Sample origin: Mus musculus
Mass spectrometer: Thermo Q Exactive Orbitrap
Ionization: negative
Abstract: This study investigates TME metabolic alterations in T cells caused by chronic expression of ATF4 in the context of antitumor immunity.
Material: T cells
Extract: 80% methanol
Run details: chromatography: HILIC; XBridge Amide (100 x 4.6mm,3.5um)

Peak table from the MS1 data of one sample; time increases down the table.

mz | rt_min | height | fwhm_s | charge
191.0562 | 1.64 | 1.4e5 | 58 | -
113.0244 | 1.64 | 1.4e5 | 158 | -
165.0782 | 1.64 | 1.3e5 | 22 | -
151.0513 | 1.64 | 1.2e5 | 130 | -
174.0561 | 1.64 | 1.2e5 | 56 | -
147.0451 | 1.64 | 1.2e5 | 59 | -
243.0985 | 1.64 | 1.1e5 | 54 | -
72.9932 | 1.64 | 1.1e5 | 12 | -
187.0421 | 1.64 | 1.1e5 | 17 | -
220.0826 | 1.64 | 8.3e4 | 155 | -
115.0513 | 1.64 | 8.2e4 | 136 | -
137.0437 | 1.64 | 6.7e4 | 10 | -
145.0700 | 1.64 | 5.3e4 | 13 | -
181.0983 | 1.64 | 5.0e4 | 52 | -
94.0298 | 1.64 | 4.8e4 | 83 | -
260.1615 | 1.64 | 4.6e4 | 9 | -
229.0981 | 1.64 | 4.2e4 | 56 | -
132.0454 | 1.64 | 2.7e4 | 17 | -
89.9959 | 1.67 | 4.2e5 | 17 | -
128.0718 | 1.67 | 3.7e5 | 202 | -
130.1275 | 1.67 | 2.4e5 | 19 | -
130.0470 | 1.67 | 2.4e5 | 12 | -
98.0246 | 1.67 | 2.3e5 | 180 | -
130.0807 | 1.67 | 2.1e5 | 12 | -
88.9371 | 1.67 | 1.7e5 | 15 | -
193.0982 | 1.67 | 1.6e5 | 20 | -
100.0040 | 1.67 | 1.5e5 | 100 | -
177.0405 | 1.67 | 1.5e5 | 299 | -
135.0200 | 1.67 | 1.4e5 | 22 | -
130.1034 | 1.67 | 1.1e5 | 20 | -
253.8095 | 1.67 | 7.1e4 | 9 | -
227.0824 | 1.67 | 6.8e4 | 24 | -
193.0718 | 1.67 | 6.3e4 | 22 | -
150.0311 | 1.67 | 6.0e4 | 42 | -
116.0659 | 1.67 | 5.8e4 | 23 | -
159.0775 | 1.67 | 4.7e4 | 39 | -
104.0433 | 1.67 | 4.3e4 | 23 | -
129.0953 | 1.67 | 4.3e4 | 39 | -
120.0666 | 1.67 | 4.1e4 | 18 | -
156.1031 | 1.67 | 3.9e4 | 82 | -
115.0149 | 1.67 | 3.2e4 | 19 | -
161.0570 | 1.67 | 3.0e4 | 20 | -
183.0775 | 1.70 | 2.9e5 | 145 | -
129.9311 | 1.70 | 2.7e5 | 17 | -
88.9362 | 1.70 | 2.4e5 | 24 | -
101.0243 | 1.70 | 2.2e5 | 302 | -
139.0513 | 1.70 | 2.0e5 | 197 | -
188.9491 | 1.70 | 1.7e5 | 9 | -
130.2444 | 1.70 | 1.2e5 | 10 | -
89.1136 | 1.70 | 1.2e5 | 9 | -
130.0785 | 1.70 | 1.1e5 | 22 | -
295.8074 | 1.70 | 5.5e4 | 27 | -
217.1192 | 1.70 | 4.4e4 | 42 | -
130.1090 | 1.70 | 4.0e4 | 31 | -
149.0357 | 1.70 | 3.6e4 | 12 | -
96.9873 | 1.70 | 3.4e4 | 13 | -
102.0308 | 1.70 | 3.2e4 | 17 | -
213.1860 | 1.70 | 3.1e4 | 49 | -
146.0612 | 1.70 | 2.8e4 | 27 | -
126.9051 | 1.73 | 3.2e5 | 51 | -
257.1142 | 1.73 | 1.2e5 | 54 | -
130.1047 | 1.73 | 1.1e5 | 58 | -
169.0983 | 1.73 | 1.1e5 | 54 | -
89.0349 | 1.73 | 1.0e5 | 24 | -
136.8916 | 1.73 | 9.4e4 | 65 | -
130.0709 | 1.73 | 9.3e4 | 61 | -
130.0981 | 1.73 | 8.6e4 | 12 | -
141.0306 | 1.73 | 8.2e4 | 155 | -
117.0689 | 1.73 | 6.5e4 | 78 | -
227.1036 | 1.73 | 6.5e4 | 48 | -
127.0150 | 1.73 | 6.4e4 | 74 | -
89.0438 | 1.73 | 5.3e4 | 54 | -
143.0826 | 1.73 | 3.6e4 | 76 | -
116.0575 | 1.73 | 3.2e4 | 73 | -
95.0251 | 1.75 | 2.8e5 | 81 | -
96.0091 | 1.75 | 1.7e5 | 81 | -
208.9346 | 1.75 | 1.6e5 | 31 | -
155.0462 | 1.75 | 1.2e5 | 142 | -
139.0150 | 1.75 | 1.0e5 | 127 | -
129.0193 | 1.75 | 9.3e4 | 19 | -
176.0928 | 1.75 | 6.3e4 | 36 | -
170.0823 | 1.75 | 4.3e4 | 86 | -
173.0932 | 1.75 | 4.0e4 | 41 | -
200.1291 | 1.75 | 3.5e4 | 76 | -
154.0146 | 1.75 | 3.4e4 | 56 | -
185.0568 | 1.75 | 3.4e4 | 66 | -
119.9468 | 1.75 | 3.1e4 | 15 | -
127.9966 | 1.78 | 8.8e4 | 65 | -
154.0510 | 1.78 | 7.3e4 | 132 | -
143.0461 | 1.78 | 7.1e4 | 98 | -
135.9710 | 1.78 | 6.4e4 | 36 | -
123.0087 | 1.78 | 6.4e4 | 98 | -
144.0303 | 1.78 | 5.4e4 | 51 | -
140.0718 | 1.78 | 4.7e4 | 54 | -
145.0619 | 1.78 | 4.0e4 | 73 | -
172.0404 | 1.78 | 4.0e4 | 68 | -
166.0509 | 1.78 | 3.8e4 | 75 | -
116.0857 | 1.78 | 3.5e4 | 56 | -
168.8362 | 1.78 | 3.1e4 | 24 | -
212.0903 | 1.78 | 2.7e4 | 25 | -
89.0275 | 1.81 | 3.5e5 | 20 | 1
146.0248 | 1.81 | 2.8e5 | 127 | -
72.0092 | 1.81 | 2.2e5 | 133 | -
87.0202 | 1.81 | 1.8e5 | 101 | -
112.0404 | 1.81 | 1.6e5 | 133 | -
86.0251 | 1.81 | 1.5e5 | 75 | -
190.0509 | 1.81 | 1.5e5 | 68 | -
110.0247 | 1.81 | 1.4e5 | 146 | -
169.0619 | 1.81 | 1.2e5 | 131 | -
141.0670 | 1.81 | 1.2e5 | 58 | -
112.0040 | 1.81 | 1.0e5 | 125 | -
160.0404 | 1.81 | 9.3e4 | 58 | -
143.9704 | 1.81 | 7.5e4 | 42 | -
143.0542 | 1.81 | 6.5e4 | 100 | -
198.1499 | 1.81 | 6.1e4 | 44 | -
146.0822 | 1.81 | 5.6e4 | 44 | -
131.0764 | 1.81 | 4.9e4 | 24 | -
156.0302 | 1.81 | 4.8e4 | 32 | -
78.9861 | 1.81 | 3.9e4 | 70 | -
293.1755 | 1.81 | 3.9e4 | 23 | -
154.0704 | 1.81 | 3.1e4 | 34 | -
109.0294 | 1.81 | 2.9e4 | 15 | -
297.2434 | 1.81 | 2.7e4 | 19 | -
243.0619 | 1.81 | 2.4e4 | 9 | -
114.0197 | 1.84 | 3.5e5 | 130 | -
61.9882 | 1.84 | 3.3e5 | 54 | -
73.0170 | 1.84 | 1.4e5 | 22 | -
126.0197 | 1.84 | 1.3e5 | 127 | -
124.0041 | 1.84 | 1.2e5 | 95 | -
189.0670 | 1.84 | 1.2e5 | 65 | -
185.0931 | 1.84 | 1.1e5 | 155 | -
130.0695 | 1.84 | 9.3e4 | 20 | -
152.0023 | 1.84 | 8.4e4 | 143 | -
196.8427 | 1.84 | 7.8e4 | 46 | -
156.9976 | 1.84 | 6.5e4 | 19 | -
158.0459 | 1.84 | 5.8e4 | 63 | -
211.9214 | 1.84 | 5.7e4 | 66 | -
170.8333 | 1.84 | 4.6e4 | 20 | -
91.0555 | 1.84 | 3.7e4 | 46 | -
124.0486 | 1.84 | 3.5e4 | 41 | -
165.0306 | 1.84 | 3.2e4 | 65 | -
166.0145 | 1.84 | 3.2e4 | 17 | -
129.0751 | 1.84 | 2.6e4 | 14 | -
241.1193 | 1.84 | 2.4e4 | 15 | -
127.0013 | 1.87 | 8.8e4 | 35 | -
198.8398 | 1.87 | 5.8e4 | 42 | -
145.0408 | 1.87 | 4.5e4 | 58 | -
199.1704 | 1.87 | 3.8e4 | 75 | -
73.9707 | 1.87 | 3.3e4 | 61 | -
104.0119 | 1.87 | 3.2e4 | 41 | -
115.0037 | 1.87 | 3.1e4 | 12 | -
134.8947 | 1.90 | 3.1e5 | 63 | -
123.0201 | 1.90 | 8.2e4 | 125 | -
178.0510 | 1.90 | 5.9e4 | 85 | -
158.9118 | 1.90 | 5.6e4 | 67 | -
213.0881 | 1.90 | 4.6e4 | 41 | -
136.0074 | 1.90 | 4.1e4 | 93 | -
138.0561 | 1.90 | 3.8e4 | 86 | -
165.1034 | 1.90 | 3.3e4 | 14 | -
118.0226 | 1.90 | 2.9e4 | 10 | -
228.2048 | 1.90 | 2.7e4 | 14 | -
267.0906 | 1.90 | 2.7e4 | 10 | -
99.0450 | 1.92 | 5.1e4 | 86 | -
88.0123 | 1.95 | 4.6e4 | 61 | -
180.0779 | 1.95 | 4.0e4 | 10 | -
89.0274 | 1.98 | 3.1e5 | 22 | -
126.0561 | 1.98 | 1.5e5 | 279 | -
220.8871 | 1.98 | 1.0e5 | 73 | -
165.0669 | 1.98 | 8.0e4 | 73 | -
115.0594 | 1.98 | 4.4e4 | 86 | -
126.0391 | 1.98 | 4.3e4 | 85 | -
60.0199 | 1.98 | 3.7e4 | 58 | -
153.0670 | 2.01 | 3.2e5 | 58 | -
113.0357 | 2.01 | 1.6e5 | 93 | -
155.0826 | 2.01 | 1.5e5 | 132 | -
116.0793 | 2.01 | 3.2e4 | 65 | -
206.0934 | 2.01 | 2.4e4 | 8 | -
130.0825 | 2.04 | 4.1e5 | 51 | -
129.0510 | 2.04 | 5.8e4 | 36 | -
116.0675 | 2.06 | 1.2e5 | 32 | -
156.9842 | 2.06 | 3.2e4 | 7 | -
129.0666 | 2.06 | 2.6e4 | 34 | -
130.0662 | 2.06 | 2.4e4 | 14 | -
87.0454 | 2.09 | 9.3e4 | 59 | -
85.0298 | 2.09 | 5.6e4 | 71 | -
130.1002 | 2.09 | 4.7e4 | 36 | -
113.0608 | 2.09 | 4.0e4 | 39 | -
138.0306 | 2.09 | 3.8e4 | 34 | -
118.0299 | 2.09 | 3.7e4 | 49 | -
103.0229 | 2.09 | 3.4e4 | 34 | -
153.1033 | 2.09 | 3.3e4 | 56 | -
209.0931 | 2.09 | 3.2e4 | 75 | -
150.0196 | 2.09 | 3.1e4 | 39 | -
128.0546 | 2.09 | 2.5e4 | 14 | -
233.0930 | 2.09 | 2.5e4 | 15 | -
144.0415 | 2.12 | 3.9e5 | 31 | -
100.0403 | 2.12 | 7.9e4 | 58 | -
139.9757 | 2.12 | 2.9e4 | 36 | -
119.0407 | 2.12 | 2.6e4 | 42 | -
141.0557 | 2.12 | 2.4e4 | 31 | -
112.0516 | 2.15 | 4.3e4 | 58 | -
156.9975 | 2.15 | 4.2e4 | 15 | -
178.0622 | 2.15 | 3.5e4 | 19 | -
116.2042 | 2.15 | 2.8e4 | 15 | -
115.0037 | 2.15 | 2.6e4 | 27 | -
142.0146 | 2.18 | 2.4e4 | 19 | -
112.0234 | 2.21 | 7.1e4 | 93 | -
222.8841 | 2.21 | 4.3e4 | 68 | -
212.0905 | 2.21 | 3.4e4 | 29 | -
112.0152 | 2.23 | 9.5e4 | 34 | -
183.0412 | 2.23 | 2.8e4 | 44 | -
102.0308 | 2.23 | 2.7e4 | 34 | -
149.0357 | 2.23 | 2.6e4 | 20 | -
119.0697 | 2.23 | 2.4e4 | 27 | -
129.0510 | 2.26 | 5.3e4 | 44 | -
98.9668 | 2.26 | 3.6e4 | 42 | -
214.0486 | 2.26 | 2.4e4 | 10 | -
127.0013 | 2.29 | 1.1e5 | 59 | -
89.0342 | 2.29 | 6.7e4 | 31 | -
86.0081 | 2.29 | 4.4e4 | 66 | -
156.9842 | 2.29 | 3.4e4 | 31 | -
66.0178 | 2.29 | 2.7e4 | 32 | -
118.0227 | 2.29 | 2.6e4 | 42 | -
211.0918 | 2.29 | 2.5e4 | 32 | -
130.2446 | 2.32 | 9.4e4 | 15 | -
99.0087 | 2.32 | 8.7e4 | 51 | -
89.1137 | 2.32 | 8.3e4 | 15 | -
181.0619 | 2.32 | 7.3e4 | 53 | -
92.0256 | 2.32 | 6.6e4 | 31 | -
265.0746 | 2.32 | 6.4e4 | 39 | -
170.8332 | 2.32 | 3.1e4 | 25 | -
267.0904 | 2.32 | 2.9e4 | 19 | -
104.0433 | 2.32 | 2.9e4 | 25 | -
101.0355 | 2.35 | 2.2e5 | 163 | -
111.0564 | 2.35 | 2.9e4 | 37 | -
168.0665 | 2.35 | 2.7e4 | 15 | -
206.0934 | 2.35 | 2.4e4 | 17 | -
141.0557 | 2.38 | 3.0e4 | 14 | -
118.0411 | 2.38 | 2.5e4 | 20 | -
153.0306 | 2.40 | 1.0e5 | 86 | -
116.0682 | 2.40 | 9.5e4 | 12 | -
156.9974 | 2.40 | 5.0e4 | 12 | -
151.0877 | 2.40 | 3.9e4 | 68 | -
173.0932 | 2.40 | 3.5e4 | 37 | -
132.0454 | 2.40 | 2.5e4 | 36 | -
69.0094 | 2.43 | 3.3e5 | 54 | -
99.0200 | 2.43 | 1.8e5 | 76 | -
111.0087 | 2.43 | 6.2e4 | 86 | -
78.0351 | 2.43 | 4.4e4 | 41 | -
170.0571 | 2.43 | 3.8e4 | 22 | -
203.0230 | 2.43 | 3.0e4 | 15 | -
127.0027 | 2.46 | 5.4e4 | 12 | -
116.1063 | 2.46 | 3.6e4 | 14 | -
155.0713 | 2.46 | 2.4e4 | 27 | -
89.0019 | 2.49 | 1.4e5 | 29 | -
62.0213 | 2.49 | 3.6e4 | 22 | -
115.0149 | 2.49 | 3.5e4 | 44 | -
96.9697 | 2.55 | 1.3e5 | 32 | -
129.0194 | 2.55 | 9.1e4 | 61 | -
132.9542 | 2.55 | 2.8e4 | 8 | -
61.0204 | 2.55 | 2.8e4 | 19 | -
119.0255 | 2.55 | 2.6e4 | 17 | -
274.1195 | 2.55 | 2.5e4 | 10 | -
119.0394 | 2.60 | 7.2e4 | 80 | -
449.1356 | 2.60 | 7.1e4 | 7 | -
130.1053 | 2.60 | 5.5e4 | 14 | -
156.9976 | 2.60 | 4.8e4 | 34 | -
130.0511 | 2.63 | 3.3e5 | 24 | -
130.1271 | 2.63 | 1.7e5 | 10 | -
239.0673 | 2.63 | 1.0e5 | 7 | -
246.9052 | 2.63 | 7.2e4 | 7 | -
116.1052 | 2.63 | 5.5e4 | 148 | -
244.9080 | 2.63 | 5.2e4 | 8 | -
176.0353 | 2.63 | 3.3e4 | 47 | -
130.2431 | 2.66 | 3.1e5 | 10 | -
129.9307 | 2.66 | 2.1e5 | 8 | -
535.2828 | 2.66 | 6.5e4 | 8 | -
226.9945 | 2.66 | 6.2e4 | 7 | -
129.2096 | 2.66 | 4.4e4 | 17 | -
184.1342 | 2.66 | 4.3e4 | 66 | -
462.2053 | 2.66 | 4.2e4 | 7 | -
118.8982 | 2.66 | 3.8e4 | 63 | -
128.9014 | 2.66 | 3.5e4 | 53 | -
131.2289 | 2.66 | 3.3e4 | 17 | -
147.0201 | 2.66 | 3.3e4 | 63 | -
267.2327 | 2.66 | 2.7e4 | 63 | -
116.0676 | 2.69 | 9.3e4 | 27 | -
571.2609 | 2.69 | 9.3e4 | 7 | -
124.0516 | 2.69 | 3.6e4 | 24 | -
283.1187 | 2.72 | 2.7e5 | 8 | -
293.1796 | 2.72 | 2.1e5 | 5 | -
291.0908 | 2.72 | 1.6e5 | 7 | -
105.9893 | 2.72 | 1.5e5 | 8 | -
130.1283 | 2.72 | 1.2e5 | 15 | -
129.0510 | 2.72 | 4.4e4 | 25 | -
211.0724 | 2.72 | 2.9e4 | 25 | -
138.0673 | 2.72 | 2.7e4 | 37 | -
309.1741 | 2.74 | 1.4e5 | 7 | -
119.0307 | 2.74 | 5.9e4 | 64 | -
131.0663 | 2.74 | 3.0e4 | 10 | -
462.0678 | 2.77 | 2.6e5 | 8 | -
89.0021 | 2.77 | 1.1e5 | 22 | -
423.1618 | 2.77 | 9.3e4 | 8 | -
489.2777 | 2.77 | 6.4e4 | 10 | -
265.1114 | 2.77 | 5.3e4 | 10 | -
178.0622 | 2.77 | 4.6e4 | 27 | -
134.0539 | 2.77 | 2.7e4 | 37 | -
155.0713 | 2.77 | 2.5e4 | 12 | -
195.8109 | 2.80 | 1.2e5 | 17 | -
409.1460 | 2.80 | 1.1e5 | 5 | -
116.0682 | 2.80 | 9.6e4 | 10 | -
200.1405 | 2.80 | 7.1e4 | 52 | -
260.1614 | 2.80 | 6.3e4 | 34 | -
259.1187 | 2.80 | 5.5e4 | 7 | -
203.0825 | 2.80 | 5.1e4 | 34 | -
223.1088 | 2.80 | 3.2e4 | 10 | -
212.9792 | 2.83 | 4.1e5 | 8 | -
168.9894 | 2.83 | 3.0e5 | 8 | -
277.1444 | 2.83 | 2.7e5 | 7 | -
187.0724 | 2.83 | 1.4e5 | 145 | -
122.9758 | 2.83 | 1.2e5 | 8 | -
323.1687 | 2.83 | 8.9e4 | 7 | -
197.0204 | 2.83 | 8.7e4 | 10 | -
653.3035 | 2.83 | 7.9e4 | 12 | -
281.1423 | 2.83 | 6.7e4 | 12 | -
283.1372 | 2.86 | 1.1e5 | 7 | -
309.1530 | 2.86 | 9.4e4 | 7 | -
351.1273 | 2.86 | 8.6e4 | 7 | -
773.5387 | 2.86 | 8.4e4 | 8 | -
255.1599 | 2.86 | 8.1e4 | 8 | -
195.0663 | 2.86 | 5.8e4 | 7 | -
214.0721 | 2.88 | 1.7e5 | 8 | -
671.2693 | 2.88 | 1.6e5 | 8 | -
197.8079 | 2.88 | 1.4e5 | 15 | -
540.2711 | 2.88 | 9.9e4 | 13 | -
295.1386 | 2.88 | 7.0e4 | 12 | -
199.8050 | 2.88 | 6.6e4 | 17 | -
572.2624 | 2.88 | 5.2e4 | 8 | -
273.0437 | 2.91 | 8.5e4 | 7 | -
282.0649 | 2.91 | 5.8e4 | 7 | -
273.1342 | 2.94 | 3.6e5 | 8 | -
239.0595 | 2.94 | 3.6e5 | 7 | -
182.0096 | 2.94 | 2.6e5 | 8 | -
711.3105 | 2.94 | 1.0e5 | 7 | -
596.3348 | 2.94 | 6.7e4 | 7 | -
293.1252 | 2.94 | 3.6e4 | 10 | -
165.0409 | 2.97 | 4.6e5 | 7 | -
524.2762 | 2.97 | 2.5e5 | 7 | -
270.0253 | 2.97 | 1.2e5 | 7 | -
131.0928 | 2.97 | 8.9e4 | 35 | -
284.0812 | 2.97 | 7.5e4 | 10 | -
313.0786 | 3.00 | 2.5e5 | 8 | -
380.1831 | 3.00 | 2.5e5 | 7 | -
343.1705 | 3.00 | 2.3e5 | 7 | -
287.1055 | 3.00 | 2.2e5 | 7 | -
205.1599 | 3.00 | 2.0e5 | 8 | -
140.0354 | 3.00 | 1.5e5 | 25 | -
404.1507 | 3.00 | 1.2e5 | 10 | -
89.0471 | 3.00 | 1.2e5 | 17 | -
367.3581 | 3.00 | 8.6e4 | 7 | -
374.1402 | 3.00 | 6.0e4 | 7 | -
255.1965 | 3.00 | 3.8e4 | 7 | -
233.1547 | 3.02 | 3.7e5 | 8 | -
325.3114 | 3.02 | 2.9e5 | 8 | -
320.1619 | 3.02 | 2.2e5 | 7 | -
339.3272 | 3.02 | 2.1e5 | 8 | -
596.5271 | 3.02 | 1.4e5 | 10 | -
297.2799 | 3.05 | 3.7e5 | 8 | -
344.2446 | 3.05 | 3.7e5 | 7 | -
785.4790 | 3.05 | 2.9e5 | 8 | 1
749.5021 | 3.05 | 2.9e5 | 7 | -
311.2957 | 3.05 | 2.5e5 | 8 | -
505.3390 | 3.05 | 2.1e5 | 8 | 1
193.0870 | 3.05 | 1.6e5 | 22 | -
226.1197 | 3.05 | 1.4e5 | 84 | -
491.3237 | 3.05 | 1.3e5 | 8 | -
108.5686 | 3.05 | 9.1e4 | 7 | -
434.5095 | 3.05 | 9.0e4 | 7 | -
163.0150 | 3.05 | 6.4e4 | 128 | -
124.0016 | 3.05 | 5.4e4 | 71 | -
198.1137 | 3.05 | 5.3e4 | 32 | -
248.9733 | 3.05 | 4.9e4 | 22 | -
172.0404 | 3.05 | 4.3e4 | 15 | -
61.9883 | 3.08 | 4.5e5 | 10 | -
539.5040 | 3.08 | 4.4e5 | 5 | -
239.0598 | 3.08 | 4.0e5 | 8 | -
194.0823 | 3.08 | 3.2e5 | 7 | -
131.0350 | 3.08 | 2.5e5 | 75 | -
303.2331 | 3.08 | 2.4e5 | 7 | -
299.2592 | 3.08 | 2.2e5 | 7 | -
381.2413 | 3.08 | 1.7e5 | 12 | -
225.1497 | 3.08 | 1.7e5 | 13 | -
341.2703 | 3.08 | 1.6e5 | 8 | -
326.2702 | 3.08 | 1.6e5 | 8 | -
205.1235 | 3.08 | 1.6e5 | 7 | -
285.1344 | 3.08 | 1.5e5 | 22 | -
339.2908 | 3.08 | 1.4e5 | 8 | -
572.4827 | 3.08 | 1.2e5 | 10 | -
224.1041 | 3.08 | 1.2e5 | 33 | -
379.2502 | 3.08 | 1.1e5 | 15 | -
